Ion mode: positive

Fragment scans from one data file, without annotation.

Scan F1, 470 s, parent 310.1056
strong (>30%): 51.0498 120.0418 191.0690 310.1062

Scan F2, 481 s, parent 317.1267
strong (>30%): 221.0811 274.1077
medium (5-30%): 162.0677 177.0549 190.0626 191.0341 193.0862 205.0498 206.0577
weak (<5%): 178.0628

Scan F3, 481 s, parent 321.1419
strong (>30%): 222.0840 223.0863 224.0890
medium (5-30%): 191.0645 192.0674 193.0704 194.0892 195.0916 196.0939 209.0652

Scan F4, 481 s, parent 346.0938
strong (>30%): 190.0622 221.0809
medium (5-30%): 193.0850 206.0583

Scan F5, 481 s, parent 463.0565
strong (>30%): 221.0810 274.1076 317.1260
medium (5-30%): 205.0502 272.1281 289.1312 302.1027 335.0470
weak (<5%): 190.0623

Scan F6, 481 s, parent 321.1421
strong (>30%): 191.0657 222.0845 223.0866 224.0892
medium (5-30%): 192.0681 193.0706 194.0894 196.0944 208.0626 209.0663

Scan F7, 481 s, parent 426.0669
strong (>30%): 221.0809
medium (5-30%): 190.0625 193.0857 206.0579
weak (<5%): 191.0340

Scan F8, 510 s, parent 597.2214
strong (>30%): 310.1050

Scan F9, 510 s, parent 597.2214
strong (>30%): 310.1048

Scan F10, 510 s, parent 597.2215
strong (>30%): 310.1049

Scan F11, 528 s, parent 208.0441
strong (>30%): 59.9775 69.0922 84.9596 116.1051

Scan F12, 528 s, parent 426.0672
strong (>30%): 221.0812 318.1345
medium (5-30%): 222.0845 319.1375 340.1159
weak (<5%): 341.1193

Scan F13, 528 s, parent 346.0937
strong (>30%): 221.0809
medium (5-30%): 162.0672 178.0624 190.0622 191.0335 193.0858 206.0573 222.0843
weak (<5%): 191.0674

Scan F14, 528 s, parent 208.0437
strong (>30%): 173.5315
medium (5-30%): 50.6305 84.9593 96.1833 127.2121 141.8765

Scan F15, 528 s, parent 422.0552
strong (>30%): 68.0840 181.0861 186.9576 221.0818 241.9905 320.0249 335.0460

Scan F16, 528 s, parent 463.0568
strong (>30%): 221.0811 274.1078 317.1262
medium (5-30%): 205.0500 272.1284 289.1313 302.1029
weak (<5%): 190.0627 193.0863 335.0468

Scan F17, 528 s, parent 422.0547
strong (>30%): 221.0809 318.1341
medium (5-30%): 222.0842 319.1370 340.1156
weak (<5%): 341.1190

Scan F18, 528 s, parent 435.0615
strong (>30%): 221.0811
medium (5-30%): 190.0626 205.0499 222.0858 272.1286 274.1078 289.1312 302.1028 317.1262
weak (<5%): 193.0862

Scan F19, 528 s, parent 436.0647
strong (>30%): 221.0810 318.1342
medium (5-30%): 222.0843 319.1371 340.1157 341.1191

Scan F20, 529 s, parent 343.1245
strong (>30%): 52.5339 56.2068 75.8407 147.4984 149.6836 149.6946 155.4704 173.5346 207.6844 298.7066

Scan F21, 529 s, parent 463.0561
strong (>30%): 221.0807 317.1253
medium (5-30%): 205.0494 272.1279 274.1071 289.1306 302.1021
weak (<5%): 190.0623 335.0460

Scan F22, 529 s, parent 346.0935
strong (>30%): 221.0810 318.1341
medium (5-30%): 222.0841 319.1369 340.1157
weak (<5%): 341.1191

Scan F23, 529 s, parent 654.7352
strong (>30%): 221.0810
medium (5-30%): 190.0624 193.0859 222.0846 251.0703 337.1082 356.0811 374.0912 453.1345 454.1375

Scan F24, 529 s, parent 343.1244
strong (>30%): 173.5210 173.5395
medium (5-30%): 61.0166 73.1740 78.4318 84.1678 133.0540 163.6428 207.5538

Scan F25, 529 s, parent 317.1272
strong (>30%): 221.0812 274.1080
medium (5-30%): 162.0678 177.0550 190.0628 191.0342 193.0864 205.0500 206.0579
weak (<5%): 178.0629

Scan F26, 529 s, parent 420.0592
strong (>30%): 170.9823 181.0858 184.9615 221.0809 223.0862 318.0266 333.0504 361.0473
medium (5-30%): 222.0845 303.0034

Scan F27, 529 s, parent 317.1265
strong (>30%): 221.0809
medium (5-30%): 222.0841

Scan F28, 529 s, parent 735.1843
strong (>30%): 221.0809 318.1339
medium (5-30%): 222.0841 319.1369 340.1155 341.1189 657.2419

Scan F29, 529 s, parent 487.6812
strong (>30%): 221.0808
medium (5-30%): 190.0623 193.0858 222.0843 329.1181 338.1234 437.1555 455.1655 456.1674
weak (<5%): 358.1134

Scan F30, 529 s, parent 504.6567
strong (>30%): 221.0808
medium (5-30%): 190.0623 193.0859 222.0843 374.0533 471.1058
